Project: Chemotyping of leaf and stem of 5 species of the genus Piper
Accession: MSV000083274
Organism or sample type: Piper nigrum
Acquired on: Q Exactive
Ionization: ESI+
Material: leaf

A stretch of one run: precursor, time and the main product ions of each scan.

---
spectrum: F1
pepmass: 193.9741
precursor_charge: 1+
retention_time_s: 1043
peak_list:
- {moz: 170.9731, y: 100}
- {moz: 141.9705, y: 37}
- {moz: 135.0441, y: 30}
- {moz: 130.0166, y: 26}
- {moz: 108.9614, y: 17}
- {moz: 170.9587, y: 16}
- {moz: 142.9779, y: 15}
- {moz: 152.9486, y: 14}
- {moz: 59.0500, y: 13}
- {moz: 58.0659, y: 12}
- {moz: 156.9577, y: 9}
- {moz: 111.9686, y: 5}
- {moz: 112.0066, y: 4}

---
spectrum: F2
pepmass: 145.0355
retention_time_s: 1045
peak_list:
- {moz: 121.9665, y: 100}
- {moz: 122.0195, y: 25}
- {moz: 62.9298, y: 10}
- {moz: 103.9560, y: 9}
- {moz: 81.0150, y: 6}

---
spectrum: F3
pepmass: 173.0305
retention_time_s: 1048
peak_list:
- {moz: 150.0142, y: 100}
- {moz: 122.0195, y: 35}
- {moz: 132.0038, y: 24}
- {moz: 149.9403, y: 7}
- {moz: 131.9297, y: 5}
- {moz: 99.0036, y: 4}

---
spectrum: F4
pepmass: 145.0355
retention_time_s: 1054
peak_list:
- {moz: 121.9665, y: 100}
- {moz: 122.0195, y: 24}
- {moz: 62.9298, y: 11}
- {moz: 103.9560, y: 8}
- {moz: 81.0149, y: 7}

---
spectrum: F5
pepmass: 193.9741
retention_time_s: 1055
peak_list:
- {moz: 170.9730, y: 100}
- {moz: 141.9705, y: 37}
- {moz: 135.0442, y: 26}
- {moz: 130.0168, y: 24}
- {moz: 108.9614, y: 17}
- {moz: 170.9586, y: 15}
- {moz: 142.9778, y: 14}
- {moz: 152.9475, y: 14}
- {moz: 58.0660, y: 10}
- {moz: 59.0500, y: 8}
- {moz: 156.9580, y: 4}

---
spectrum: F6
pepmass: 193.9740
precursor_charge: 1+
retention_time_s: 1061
peak_list:
- {moz: 170.9730, y: 100}
- {moz: 141.9706, y: 34}
- {moz: 135.0443, y: 30}
- {moz: 130.0168, y: 25}
- {moz: 108.9616, y: 23}
- {moz: 170.9592, y: 19}
- {moz: 142.9786, y: 18}
- {moz: 152.9484, y: 15}
- {moz: 58.0660, y: 10}
- {moz: 111.9688, y: 10}
- {moz: 82.9340, y: 9}
- {moz: 59.0499, y: 5}
- {moz: 135.1172, y: 4}
- {moz: 148.0272, y: 4}

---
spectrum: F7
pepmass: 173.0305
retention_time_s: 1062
peak_list:
- {moz: 150.0143, y: 100}
- {moz: 122.0196, y: 34}
- {moz: 132.0038, y: 26}
- {moz: 149.9406, y: 7}
- {moz: 109.1016, y: 5}

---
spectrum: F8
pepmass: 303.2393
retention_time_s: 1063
peak_list:
- {moz: 60.0564, y: 100}
- {moz: 280.8675, y: 15}
- {moz: 226.8938, y: 11}
- {moz: 208.8828, y: 9}
- {moz: 90.9771, y: 4}

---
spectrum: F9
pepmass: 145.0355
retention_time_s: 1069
peak_list:
- {moz: 121.9665, y: 100}
- {moz: 122.0195, y: 25}
- {moz: 62.9298, y: 10}
- {moz: 103.9560, y: 8}
- {moz: 81.0150, y: 6}

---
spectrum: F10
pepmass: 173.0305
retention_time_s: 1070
peak_list:
- {moz: 150.0143, y: 100}
- {moz: 122.0195, y: 33}
- {moz: 132.0038, y: 24}
- {moz: 149.9408, y: 6}
- {moz: 109.1016, y: 5}
- {moz: 99.0037, y: 4}

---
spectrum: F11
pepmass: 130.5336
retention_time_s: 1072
peak_list:
- {moz: 87.0046, y: 100}
- {moz: 113.9640, y: 26}
- {moz: 77.9994, y: 16}
- {moz: 96.0098, y: 8}

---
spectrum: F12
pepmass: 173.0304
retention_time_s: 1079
peak_list:
- {moz: 150.0142, y: 100}
- {moz: 122.0194, y: 32}
- {moz: 132.0038, y: 24}
- {moz: 149.9406, y: 6}
- {moz: 109.1016, y: 5}
- {moz: 173.0300, y: 4}
- {moz: 99.0038, y: 4}

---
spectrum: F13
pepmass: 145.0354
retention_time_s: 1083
peak_list:
- {moz: 121.9664, y: 100}
- {moz: 122.0195, y: 24}
- {moz: 62.9298, y: 10}
- {moz: 81.0149, y: 9}
- {moz: 103.9559, y: 9}
- {moz: 90.0201, y: 4}

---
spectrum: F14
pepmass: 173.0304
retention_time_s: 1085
peak_list:
- {moz: 150.0143, y: 100}
- {moz: 122.0196, y: 34}
- {moz: 132.0037, y: 24}
- {moz: 149.9407, y: 5}
- {moz: 173.0301, y: 5}
- {moz: 109.1015, y: 4}
- {moz: 99.0037, y: 4}

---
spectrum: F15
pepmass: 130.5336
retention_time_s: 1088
peak_list:
- {moz: 87.0046, y: 100}
- {moz: 113.9640, y: 27}
- {moz: 77.9994, y: 17}
- {moz: 96.0098, y: 8}

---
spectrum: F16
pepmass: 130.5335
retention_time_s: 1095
peak_list:
- {moz: 87.0046, y: 100}
- {moz: 113.9640, y: 26}
- {moz: 77.9994, y: 16}
- {moz: 96.0098, y: 8}

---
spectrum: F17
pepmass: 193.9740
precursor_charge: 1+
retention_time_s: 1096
peak_list:
- {moz: 170.9731, y: 100}
- {moz: 130.0168, y: 45}
- {moz: 135.0442, y: 37}
- {moz: 141.9706, y: 34}
- {moz: 142.9782, y: 20}
- {moz: 108.9618, y: 19}
- {moz: 170.9591, y: 17}
- {moz: 152.9479, y: 16}
- {moz: 59.0500, y: 14}
- {moz: 58.0659, y: 13}
- {moz: 111.9687, y: 5}
- {moz: 112.0065, y: 4}

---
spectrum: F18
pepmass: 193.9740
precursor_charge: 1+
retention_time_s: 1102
peak_list:
- {moz: 170.9729, y: 100}
- {moz: 130.0170, y: 48}
- {moz: 141.9707, y: 42}
- {moz: 135.0443, y: 37}
- {moz: 142.9782, y: 20}
- {moz: 170.9589, y: 19}
- {moz: 152.9482, y: 17}
- {moz: 108.9618, y: 16}
- {moz: 111.9686, y: 12}
- {moz: 58.0660, y: 10}
- {moz: 148.0273, y: 10}
- {moz: 59.0500, y: 5}
- {moz: 153.0328, y: 4}
- {moz: 156.9574, y: 4}

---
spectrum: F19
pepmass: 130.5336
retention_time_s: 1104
peak_list:
- {moz: 87.0046, y: 100}
- {moz: 113.9640, y: 27}
- {moz: 77.9994, y: 16}
- {moz: 96.0099, y: 7}

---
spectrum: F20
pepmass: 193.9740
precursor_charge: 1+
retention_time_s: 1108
peak_list:
- {moz: 170.9731, y: 100}
- {moz: 130.0169, y: 35}
- {moz: 141.9705, y: 32}
- {moz: 135.0441, y: 30}
- {moz: 170.9587, y: 21}
- {moz: 142.9779, y: 19}
- {moz: 108.9614, y: 18}
- {moz: 58.0659, y: 14}
- {moz: 152.9486, y: 14}
- {moz: 111.9691, y: 5}
- {moz: 59.0498, y: 5}
- {moz: 148.0270, y: 4}

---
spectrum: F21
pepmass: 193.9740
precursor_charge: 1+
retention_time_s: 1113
peak_list:
- {moz: 170.9730, y: 100}
- {moz: 130.0168, y: 37}
- {moz: 135.0442, y: 37}
- {moz: 141.9707, y: 34}
- {moz: 170.9587, y: 19}
- {moz: 152.9470, y: 19}
- {moz: 142.9785, y: 18}
- {moz: 108.9612, y: 18}
- {moz: 59.0499, y: 14}
- {moz: 148.0277, y: 13}
- {moz: 111.9685, y: 12}
- {moz: 58.0660, y: 12}
- {moz: 156.9577, y: 5}
- {moz: 112.0066, y: 5}

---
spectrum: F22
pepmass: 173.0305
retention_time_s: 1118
peak_list:
- {moz: 150.0143, y: 100}
- {moz: 122.0195, y: 31}
- {moz: 132.0037, y: 24}
- {moz: 149.9407, y: 6}
- {moz: 99.0037, y: 4}
- {moz: 173.0302, y: 4}
- {moz: 131.9302, y: 4}

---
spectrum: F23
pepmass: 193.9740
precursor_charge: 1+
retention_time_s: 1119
peak_list:
- {moz: 170.9730, y: 100}
- {moz: 130.0170, y: 42}
- {moz: 135.0443, y: 38}
- {moz: 141.9703, y: 35}
- {moz: 170.9589, y: 20}
- {moz: 108.9618, y: 18}
- {moz: 142.9784, y: 18}
- {moz: 152.9478, y: 16}
- {moz: 58.0659, y: 11}
- {moz: 148.0278, y: 10}
- {moz: 82.9339, y: 9}
- {moz: 59.0500, y: 5}
- {moz: 101.0602, y: 4}
- {moz: 111.9690, y: 4}

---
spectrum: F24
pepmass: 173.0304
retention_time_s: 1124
peak_list:
- {moz: 150.0142, y: 100}
- {moz: 122.0195, y: 33}
- {moz: 132.0037, y: 27}
- {moz: 173.0299, y: 5}
- {moz: 99.0037, y: 5}
- {moz: 149.9403, y: 5}
- {moz: 131.9299, y: 4}
- {moz: 109.1016, y: 4}

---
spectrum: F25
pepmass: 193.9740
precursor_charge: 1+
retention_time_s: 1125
peak_list:
- {moz: 170.9732, y: 100}
- {moz: 141.9707, y: 42}
- {moz: 130.0166, y: 36}
- {moz: 135.0442, y: 33}
- {moz: 108.9618, y: 23}
- {moz: 170.9586, y: 21}
- {moz: 142.9783, y: 15}
- {moz: 152.9486, y: 13}
- {moz: 59.0499, y: 12}
- {moz: 58.0660, y: 12}
- {moz: 148.0275, y: 11}
- {moz: 111.9685, y: 10}
- {moz: 107.9605, y: 4}
- {moz: 125.9647, y: 4}

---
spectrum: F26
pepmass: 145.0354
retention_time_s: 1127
peak_list:
- {moz: 121.9664, y: 100}
- {moz: 122.0195, y: 19}
- {moz: 81.0149, y: 12}
- {moz: 62.9298, y: 11}
- {moz: 103.9560, y: 9}
- {moz: 90.0201, y: 5}

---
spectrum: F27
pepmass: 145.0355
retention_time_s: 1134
peak_list:
- {moz: 121.9665, y: 100}
- {moz: 122.0195, y: 20}
- {moz: 81.0149, y: 12}
- {moz: 62.9298, y: 10}
- {moz: 103.9560, y: 8}
- {moz: 90.0202, y: 5}

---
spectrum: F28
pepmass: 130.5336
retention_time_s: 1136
peak_list:
- {moz: 87.0046, y: 100}
- {moz: 113.9640, y: 27}
- {moz: 77.9994, y: 17}
- {moz: 96.0098, y: 8}

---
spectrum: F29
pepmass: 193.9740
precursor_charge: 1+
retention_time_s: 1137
peak_list:
- {moz: 170.9732, y: 100}
- {moz: 130.0169, y: 44}
- {moz: 141.9704, y: 40}
- {moz: 135.0445, y: 31}
- {moz: 170.9589, y: 23}
- {moz: 108.9615, y: 17}
- {moz: 142.9783, y: 14}
- {moz: 59.0498, y: 13}
- {moz: 152.9496, y: 12}
- {moz: 58.0659, y: 10}
- {moz: 156.9577, y: 9}
- {moz: 129.9790, y: 5}
- {moz: 148.0274, y: 5}
- {moz: 60.0533, y: 5}

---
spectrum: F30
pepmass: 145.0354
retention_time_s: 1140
peak_list:
- {moz: 121.9664, y: 100}
- {moz: 122.0195, y: 21}
- {moz: 81.0149, y: 13}
- {moz: 62.9298, y: 11}
- {moz: 103.9560, y: 9}
- {moz: 90.0201, y: 5}

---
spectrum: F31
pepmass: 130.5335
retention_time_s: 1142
peak_list:
- {moz: 87.0046, y: 100}
- {moz: 113.9640, y: 27}
- {moz: 77.9993, y: 16}
- {moz: 96.0098, y: 8}

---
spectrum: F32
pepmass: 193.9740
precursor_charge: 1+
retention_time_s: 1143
peak_list:
- {moz: 170.9732, y: 100}
- {moz: 135.0444, y: 42}
- {moz: 141.9706, y: 40}
- {moz: 130.0168, y: 38}
- {moz: 152.9485, y: 22}
- {moz: 108.9614, y: 22}
- {moz: 170.9588, y: 21}
- {moz: 153.1273, y: 20}
- {moz: 142.9788, y: 16}
- {moz: 59.0499, y: 14}
- {moz: 58.0659, y: 13}
- {moz: 111.9686, y: 13}
- {moz: 148.0271, y: 5}
- {moz: 156.9579, y: 4}

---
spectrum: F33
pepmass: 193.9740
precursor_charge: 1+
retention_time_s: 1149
peak_list:
- {moz: 170.9732, y: 100}
- {moz: 141.9707, y: 51}
- {moz: 130.0168, y: 47}
- {moz: 135.0442, y: 36}
- {moz: 170.9588, y: 28}
- {moz: 142.9780, y: 24}
- {moz: 152.9480, y: 22}
- {moz: 108.9616, y: 21}
- {moz: 58.0659, y: 17}
- {moz: 148.0275, y: 13}
- {moz: 82.9337, y: 10}
- {moz: 59.0499, y: 5}
- {moz: 111.9687, y: 5}
- {moz: 153.1279, y: 5}

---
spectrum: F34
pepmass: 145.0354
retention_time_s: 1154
peak_list:
- {moz: 121.9664, y: 100}
- {moz: 122.0195, y: 18}
- {moz: 62.9298, y: 12}
- {moz: 81.0149, y: 11}
- {moz: 103.9559, y: 9}
- {moz: 90.0201, y: 5}

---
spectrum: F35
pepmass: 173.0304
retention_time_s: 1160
peak_list:
- {moz: 150.0142, y: 100}
- {moz: 122.0195, y: 34}
- {moz: 132.0037, y: 23}
- {moz: 149.9408, y: 6}
- {moz: 131.9298, y: 5}

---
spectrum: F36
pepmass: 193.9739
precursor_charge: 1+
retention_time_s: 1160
peak_list:
- {moz: 170.9728, y: 100}
- {moz: 130.0169, y: 42}
- {moz: 141.9705, y: 38}
- {moz: 135.0444, y: 33}
- {moz: 108.9613, y: 21}
- {moz: 170.9586, y: 19}
- {moz: 142.9788, y: 16}
- {moz: 152.9490, y: 13}
- {moz: 58.0660, y: 10}
- {moz: 148.0273, y: 9}
- {moz: 59.0499, y: 5}
- {moz: 111.9686, y: 5}
- {moz: 82.9339, y: 4}

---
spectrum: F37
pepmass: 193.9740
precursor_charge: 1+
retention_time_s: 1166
peak_list:
- {moz: 170.9728, y: 100}
- {moz: 130.0169, y: 41}
- {moz: 135.0443, y: 36}
- {moz: 141.9708, y: 35}
- {moz: 170.9587, y: 21}
- {moz: 153.0547, y: 20}
- {moz: 142.9783, y: 19}
- {moz: 108.9615, y: 18}
- {moz: 152.9486, y: 16}
- {moz: 58.0659, y: 13}
- {moz: 111.9688, y: 10}
- {moz: 59.0499, y: 10}
- {moz: 148.0272, y: 10}
- {moz: 156.9576, y: 4}

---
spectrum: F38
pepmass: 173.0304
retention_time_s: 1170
peak_list:
- {moz: 150.0143, y: 100}
- {moz: 122.0196, y: 33}
- {moz: 132.0038, y: 22}
- {moz: 149.9406, y: 5}
- {moz: 173.0304, y: 5}
- {moz: 99.0037, y: 5}

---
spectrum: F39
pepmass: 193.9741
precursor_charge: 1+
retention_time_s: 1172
peak_list:
- {moz: 170.9730, y: 100}
- {moz: 130.0170, y: 46}
- {moz: 135.0444, y: 40}
- {moz: 141.9703, y: 35}
- {moz: 108.9614, y: 22}
- {moz: 142.9784, y: 22}
- {moz: 58.0660, y: 16}
- {moz: 170.9588, y: 16}
- {moz: 152.9478, y: 15}
- {moz: 111.9684, y: 12}
- {moz: 59.0498, y: 11}
- {moz: 148.0270, y: 10}

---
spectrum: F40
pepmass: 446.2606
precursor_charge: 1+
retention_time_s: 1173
peak_list:
- {moz: 145.0681, y: 100}
- {moz: 321.1729, y: 82}
- {moz: 147.0473, y: 47}
- {moz: 189.0943, y: 33}
- {moz: 95.0165, y: 30}
- {moz: 233.1205, y: 19}
- {moz: 77.0060, y: 18}
- {moz: 191.0735, y: 9}

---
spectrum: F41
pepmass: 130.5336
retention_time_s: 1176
peak_list:
- {moz: 87.0046, y: 100}
- {moz: 113.9641, y: 26}
- {moz: 77.9994, y: 16}
- {moz: 96.0099, y: 8}

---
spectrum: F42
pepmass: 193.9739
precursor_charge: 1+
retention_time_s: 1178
peak_list:
- {moz: 170.9733, y: 100}
- {moz: 130.0168, y: 37}
- {moz: 135.0442, y: 34}
- {moz: 141.9704, y: 30}
- {moz: 108.9614, y: 23}
- {moz: 170.9588, y: 21}
- {moz: 142.9779, y: 16}
- {moz: 152.9491, y: 12}
- {moz: 59.0499, y: 12}
- {moz: 148.0278, y: 10}
- {moz: 58.0659, y: 10}
- {moz: 153.0331, y: 5}
- {moz: 156.9573, y: 4}
- {moz: 129.9788, y: 4}

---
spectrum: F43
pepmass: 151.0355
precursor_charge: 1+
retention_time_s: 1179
peak_list:
- {moz: 128.0194, y: 100}
- {moz: 89.0603, y: 77}
- {moz: 100.0247, y: 34}
- {moz: 87.0044, y: 20}
- {moz: 110.0091, y: 19}
- {moz: 146.0299, y: 14}
- {moz: 105.0036, y: 13}
- {moz: 118.0353, y: 9}
- {moz: 82.0143, y: 8}
- {moz: 86.9932, y: 7}
- {moz: 68.9827, y: 5}

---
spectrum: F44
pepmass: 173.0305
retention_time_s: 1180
peak_list:
- {moz: 150.0143, y: 100}
- {moz: 122.0195, y: 37}
- {moz: 132.0038, y: 26}
- {moz: 149.9406, y: 6}
- {moz: 173.0308, y: 5}
- {moz: 99.0039, y: 4}

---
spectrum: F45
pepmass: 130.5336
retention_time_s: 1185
peak_list:
- {moz: 87.0046, y: 100}
- {moz: 113.9640, y: 27}
- {moz: 77.9994, y: 15}
- {moz: 96.0098, y: 6}

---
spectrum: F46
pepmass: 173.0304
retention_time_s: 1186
peak_list:
- {moz: 150.0143, y: 100}
- {moz: 122.0195, y: 35}
- {moz: 132.0038, y: 24}
- {moz: 149.9405, y: 5}
- {moz: 173.0306, y: 5}

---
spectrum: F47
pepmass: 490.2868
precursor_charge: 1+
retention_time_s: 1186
peak_list:
- {moz: 147.0473, y: 100}
- {moz: 365.1992, y: 66}
- {moz: 145.0681, y: 56}
- {moz: 95.0165, y: 30}
- {moz: 189.0943, y: 25}
- {moz: 191.0737, y: 19}
- {moz: 77.0060, y: 17}
- {moz: 235.0999, y: 13}
- {moz: 165.0578, y: 7}
- {moz: 121.0318, y: 5}
- {moz: 233.1204, y: 4}
- {moz: 89.0601, y: 4}

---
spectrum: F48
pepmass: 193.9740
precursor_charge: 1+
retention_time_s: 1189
peak_list:
- {moz: 170.9729, y: 100}
- {moz: 141.9704, y: 37}
- {moz: 130.0168, y: 34}
- {moz: 135.0443, y: 27}
- {moz: 108.9609, y: 18}
- {moz: 170.9588, y: 16}
- {moz: 142.9782, y: 16}
- {moz: 58.0660, y: 14}
- {moz: 152.9482, y: 11}
- {moz: 148.0272, y: 9}
- {moz: 111.9686, y: 8}
- {moz: 59.0499, y: 5}
- {moz: 82.9337, y: 5}
- {moz: 107.9600, y: 4}

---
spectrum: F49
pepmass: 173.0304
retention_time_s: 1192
peak_list:
- {moz: 150.0143, y: 100}
- {moz: 122.0195, y: 35}
- {moz: 132.0038, y: 26}
- {moz: 149.9403, y: 6}
- {moz: 173.0302, y: 4}

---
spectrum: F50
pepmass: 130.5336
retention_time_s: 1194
peak_list:
- {moz: 87.0046, y: 100}
- {moz: 113.9640, y: 26}
- {moz: 77.9993, y: 15}
- {moz: 96.0098, y: 7}

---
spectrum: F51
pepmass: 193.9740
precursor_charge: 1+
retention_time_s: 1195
peak_list:
- {moz: 170.9728, y: 100}
- {moz: 130.0168, y: 42}
- {moz: 141.9704, y: 41}
- {moz: 135.0440, y: 25}
- {moz: 108.9612, y: 22}
- {moz: 170.9586, y: 19}
- {moz: 152.9477, y: 15}
- {moz: 142.9782, y: 14}
- {moz: 58.0659, y: 12}
- {moz: 82.9336, y: 4}
- {moz: 107.9601, y: 4}
- {moz: 64.0164, y: 4}

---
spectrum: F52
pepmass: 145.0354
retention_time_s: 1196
peak_list:
- {moz: 121.9664, y: 100}
- {moz: 122.0195, y: 19}
- {moz: 81.0149, y: 11}
- {moz: 62.9298, y: 10}
- {moz: 103.9560, y: 9}
- {moz: 90.0201, y: 5}

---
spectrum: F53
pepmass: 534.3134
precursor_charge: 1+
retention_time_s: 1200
peak_list:
- {moz: 147.0472, y: 100}
- {moz: 409.2254, y: 37}
- {moz: 191.0735, y: 29}
- {moz: 184.0734, y: 24}
- {moz: 145.0680, y: 21}
- {moz: 95.0164, y: 20}
- {moz: 77.0060, y: 11}
- {moz: 189.0941, y: 8}
- {moz: 534.3133, y: 6}
- {moz: 165.0578, y: 5}
- {moz: 235.0997, y: 5}
- {moz: 121.0318, y: 4}

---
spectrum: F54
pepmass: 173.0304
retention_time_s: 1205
peak_list:
- {moz: 150.0143, y: 100}
- {moz: 122.0195, y: 38}
- {moz: 132.0038, y: 25}
- {moz: 149.9406, y: 6}
- {moz: 99.0039, y: 5}
- {moz: 173.0306, y: 5}

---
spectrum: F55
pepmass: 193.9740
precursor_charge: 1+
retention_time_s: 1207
peak_list:
- {moz: 170.9733, y: 100}
- {moz: 130.0169, y: 43}
- {moz: 135.0442, y: 41}
- {moz: 141.9704, y: 29}
- {moz: 170.9588, y: 25}
- {moz: 108.9613, y: 24}
- {moz: 142.9783, y: 16}
- {moz: 152.9490, y: 15}
- {moz: 58.0660, y: 14}
- {moz: 148.0277, y: 12}
- {moz: 111.9686, y: 12}
- {moz: 59.0500, y: 10}
- {moz: 82.9337, y: 8}
- {moz: 147.9573, y: 5}

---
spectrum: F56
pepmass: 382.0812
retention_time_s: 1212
peak_list:
- {moz: 105.0339, y: 100}
- {moz: 106.0372, y: 42}
- {moz: 121.0287, y: 18}
- {moz: 365.1133, y: 15}
- {moz: 107.0399, y: 13}
- {moz: 122.0320, y: 9}
- {moz: 139.0391, y: 7}
- {moz: 123.0335, y: 5}

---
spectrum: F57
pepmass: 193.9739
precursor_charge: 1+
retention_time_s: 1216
peak_list:
- {moz: 170.9732, y: 100}
- {moz: 141.9705, y: 38}
- {moz: 130.0171, y: 38}
- {moz: 135.0440, y: 31}
- {moz: 170.9581, y: 22}
- {moz: 142.9782, y: 22}
- {moz: 108.9614, y: 21}
- {moz: 58.0659, y: 17}
- {moz: 111.9687, y: 12}
- {moz: 152.9483, y: 11}
- {moz: 82.9339, y: 9}
- {moz: 148.0269, y: 5}
- {moz: 59.0498, y: 5}
- {moz: 112.0067, y: 4}

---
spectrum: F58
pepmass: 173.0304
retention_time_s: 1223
peak_list:
- {moz: 150.0143, y: 100}
- {moz: 122.0195, y: 32}
- {moz: 132.0038, y: 22}
- {moz: 149.9409, y: 6}
- {moz: 173.0303, y: 5}
- {moz: 109.1013, y: 4}
- {moz: 99.0038, y: 4}

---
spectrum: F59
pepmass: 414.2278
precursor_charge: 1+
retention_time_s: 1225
peak_list:
- {moz: 74.0971, y: 100}
- {moz: 341.1385, y: 34}
- {moz: 163.0754, y: 33}
- {moz: 165.0547, y: 8}
- {moz: 137.0598, y: 5}

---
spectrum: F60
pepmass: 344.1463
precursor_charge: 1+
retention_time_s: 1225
peak_list:
- {moz: 164.0789, y: 100}
- {moz: 344.1471, y: 81}
- {moz: 165.0811, y: 75}
- {moz: 163.0754, y: 68}
- {moz: 166.0834, y: 42}
- {moz: 167.0600, y: 28}
- {moz: 166.0584, y: 26}
- {moz: 165.0552, y: 17}
- {moz: 168.0626, y: 16}
- {moz: 138.0630, y: 14}
- {moz: 137.0598, y: 11}
- {moz: 139.0650, y: 9}
- {moz: 179.0601, y: 7}
- {moz: 326.1366, y: 6}
